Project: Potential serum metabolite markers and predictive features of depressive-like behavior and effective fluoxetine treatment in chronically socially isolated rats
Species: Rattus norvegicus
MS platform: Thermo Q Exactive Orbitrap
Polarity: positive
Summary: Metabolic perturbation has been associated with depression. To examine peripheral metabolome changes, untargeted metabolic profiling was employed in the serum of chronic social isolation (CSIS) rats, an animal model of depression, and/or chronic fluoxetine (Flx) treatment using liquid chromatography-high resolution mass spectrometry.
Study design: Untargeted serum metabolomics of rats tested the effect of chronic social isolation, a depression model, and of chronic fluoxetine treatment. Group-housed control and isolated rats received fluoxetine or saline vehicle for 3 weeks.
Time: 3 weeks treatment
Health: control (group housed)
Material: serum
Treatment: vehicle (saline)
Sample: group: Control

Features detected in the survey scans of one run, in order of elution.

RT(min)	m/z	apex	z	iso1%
4.05	118.1224	1.1e5	-	-
4.05	185.1197	1.1e5	-	-
4.05	167.0388	1.0e5	-	-
4.05	74.0594	7.7e4	-	-
4.05	82.0415	7.7e4	-	-
4.10	356.3509	1.6e6	1	20
4.10	165.0461	1.5e6	-	-
4.10	241.0931	1.3e6	-	-
4.10	128.0617	1.2e6	1	8
4.10	104.1067	1.1e6	1	8
4.10	151.0304	1.1e6	-	-
4.10	239.0892	8.2e5	-	-
4.10	475.1897	8.1e5	-	-
4.10	83.0576	7.6e5	-	-
4.10	60.0229	7.6e5	-	-
4.10	115.0533	7.2e5	-	-
4.10	83.0580	6.9e5	-	-
4.10	129.0695	6.2e5	-	-
4.10	141.0098	5.3e5	-	-
4.10	400.3772	5.2e5	1	30
4.10	153.0693	5.2e5	-	-
4.10	168.0804	5.0e5	-	-
4.10	140.0258	4.4e5	-	-
4.10	116.0610	4.0e5	-	-
4.10	143.0852	3.1e5	-	-
4.10	430.3876	3.0e5	-	-
4.10	358.3668	2.6e5	-	-
4.10	138.9942	2.1e5	-	-
4.10	177.0461	2.0e5	-	-
4.10	143.0069	1.8e5	-	-
4.10	172.0878	1.7e5	-	-
4.10	137.0139	1.7e5	-	-
4.10	114.0101	1.7e5	-	-
4.10	142.0229	1.7e5	-	-
4.10	144.0563	1.2e5	-	-
4.10	495.6510	1.2e5	-	-
4.10	88.1118	8.0e4	-	-
4.16	219.0943	1.4e6	-	-
4.16	84.0572	7.8e5	-	-
4.16	428.3720	3.4e5	-	-
4.16	181.0527	3.0e5	-	-
4.16	134.0594	2.8e5	-	-
4.16	421.2584	1.2e5	-	-
4.21	402.3564	1.4e6	-	-
4.21	517.3290	6.9e5	1	32
4.21	418.3879	5.4e5	1	27
4.21	237.1051	5.2e5	-	-
4.21	267.1153	4.8e5	-	-
4.21	88.0391	4.6e5	-	-
4.21	342.3353	4.2e5	1	18
4.21	86.0961	4.1e5	-	-
4.21	464.2815	3.8e5	1	26
4.21	449.2455	3.1e5	-	-
4.21	366.3354	2.0e5	-	-
4.21	404.1269	2.0e5	-	-
4.21	390.3355	1.0e5	-	-
4.21	222.1842	1.0e5	-	-
4.21	180.1379	9.5e4	-	-
4.21	174.0759	7.9e4	-	-
4.21	165.1383	5.0e4	-	-
4.21	145.9789	3.2e4	-	-
4.27	390.3565	8.5e5	1	25
4.27	402.1302	5.7e5	-	-
4.27	500.3025	5.4e5	1	37
4.27	230.1747	2.0e5	-	-
4.27	286.3099	1.8e5	-	-
4.27	482.2918	1.7e5	1	28
4.27	754.4399	1.4e5	1	47
4.27	401.2606	1.4e5	-	-
4.27	531.3084	1.3e5	-	-
4.27	146.0597	9.1e4	-	-
4.27	490.1910	6.0e4	-	-
4.32	197.0739	8.4e4	-	-
4.32	75.5748	6.6e4	-	-
4.32	374.3256	5.7e4	-	-
4.38	205.1331	1.0e6	1	10
4.38	299.3052	1.9e5	-	-
4.38	244.2265	1.6e5	1	15
4.38	505.1923	1.4e5	-	-
4.38	63.2739	8.7e4	-	-
4.38	132.0805	8.6e4	-	-
4.38	194.1173	8.0e4	-	-
4.38	372.3463	7.8e4	-	-
4.38	74.0594	7.4e4	-	-
4.38	232.1542	7.1e4	-	-
4.38	526.2621	5.4e4	-	-
4.38	242.0112	4.8e4	-	-
4.44	146.9800	1.4e6	-	-
4.44	188.2004	1.1e6	-	-
4.44	400.1146	6.7e5	1	17
4.44	256.2625	2.4e5	-	-
4.44	137.0454	1.7e5	-	-
4.44	253.0861	1.6e5	-	-
4.44	235.0892	1.4e5	-	-
4.44	259.2815	1.3e5	-	-
4.44	79.5735	1.1e5	-	-
4.44	120.0806	1.0e5	-	-
4.44	214.2161	9.2e4	-	-
4.44	288.2882	7.7e4	-	-
4.44	236.0216	6.7e4	-	-
4.44	180.0473	6.7e4	-	-
4.44	174.0505	6.3e4	-	-
4.44	187.1223	6.1e4	-	-
4.44	229.1180	5.5e4	-	-
4.44	304.1282	5.1e4	-	-
4.44	423.1936	4.8e4	-	-
4.44	240.1953	4.6e4	-	-
4.44	247.0377	4.5e4	-	-
4.44	139.1227	4.4e4	-	-
4.44	194.1537	3.8e4	-	-
4.44	63.0440	2.7e4	-	-
4.44	92.0367	1.9e4	-	-
4.49	68.5672	2.1e5	-	-
4.49	132.0442	1.9e5	-	-
4.49	462.4133	9.4e4	-	-
4.49	83.0405	6.1e4	-	-
4.49	161.1070	3.4e4	-	-
4.55	178.1335	3.5e5	-	-
4.55	423.2295	1.5e5	-	-
4.55	260.2577	1.0e5	-	-
4.55	267.1335	6.5e4	-	-
4.55	186.2214	6.3e4	-	-
4.55	244.2629	6.2e4	-	-
4.55	600.3724	5.8e4	-	-
4.55	336.1094	5.4e4	-	-
4.55	272.1233	4.1e4	-	-
4.55	278.0319	2.9e4	-	-
4.55	95.0560	2.5e4	-	-
4.60	230.2474	1.5e6	1	15
4.60	449.2455	1.5e5	-	-
4.60	196.1693	1.1e5	-	-
4.60	74.0599	5.6e4	-	-
4.66	175.0863	9.3e5	1	11
4.66	248.0693	7.2e5	1	8
4.66	151.0863	6.3e5	1	10
4.66	268.1033	5.8e5	1	10
4.66	138.1275	5.1e5	1	11
4.66	60.0446	4.8e5	-	-
4.66	478.1050	3.7e5	1	17
4.66	118.0649	3.0e5	1	8
4.66	231.0429	2.4e5	-	-
4.66	434.3828	2.1e5	-	-
4.66	312.1293	2.0e5	-	-
4.66	239.1205	1.8e5	1	12
4.66	106.0650	1.7e5	-	-
4.66	151.1227	1.5e5	1	12
4.66	461.0782	1.3e5	-	-
4.66	498.2871	1.1e5	-	-
4.66	135.0570	9.9e4	-	-
4.66	221.1280	8.9e4	-	-
4.66	329.1093	8.6e4	-	-
4.66	180.0876	7.6e4	-	-
4.66	691.1132	6.9e4	-	-
4.66	228.2319	6.3e4	-	-
4.66	133.0520	4.4e4	-	-
4.66	117.0569	4.1e4	-	-
4.66	418.3152	3.9e4	-	-
4.66	480.2766	3.6e4	-	-
4.66	364.0954	3.5e4	-	-
4.66	281.0944	2.4e4	-	-
4.66	194.0921	2.1e4	-	-
4.71	708.1406	4.6e5	1	30
4.71	374.2890	2.3e5	-	-
4.71	169.0757	2.1e5	-	-
4.71	150.1275	1.9e5	-	-
4.71	136.0391	1.6e5	-	-
4.71	134.0656	1.6e5	-	-
4.71	134.0646	1.2e5	-	-
4.71	154.0495	7.3e4	-	-
4.71	317.1849	7.0e4	-	-
4.71	515.3133	6.9e4	-	-
4.71	157.0758	6.4e4	-	-
4.71	234.0059	5.9e4	-	-
4.71	462.2658	3.7e4	-	-
4.71	253.0244	3.6e4	-	-
4.71	215.9956	2.7e4	-	-
4.71	147.0914	2.3e4	-	-
4.71	116.0492	2.2e4	-	-
4.77	406.3516	7.1e5	1	21
4.77	369.0851	5.1e4	-	-
4.77	115.1228	3.7e4	-	-
4.82	146.9800	1.4e6	-	-
4.82	306.2629	1.1e6	1	17
4.82	121.0394	5.8e5	-	-
4.82	84.0572	4.5e5	-	-
4.82	202.2161	3.4e5	-	-
4.82	184.0965	2.0e5	-	-
4.82	297.1007	1.7e5	-	-
4.82	182.1536	1.4e5	-	-
4.82	331.2119	8.5e4	-	-
4.82	140.0471	7.9e4	-	-
4.82	232.2265	7.9e4	-	-
4.82	443.2713	7.8e4	-	-
4.82	245.0913	6.9e4	-	-
4.82	209.0722	5.2e4	-	-
4.82	214.0162	4.7e4	-	-
4.82	156.0417	4.6e4	-	-
4.82	586.3562	2.8e4	-	-
4.82	596.3465	2.6e4	-	-
4.88	240.1142	7.5e5	1	17
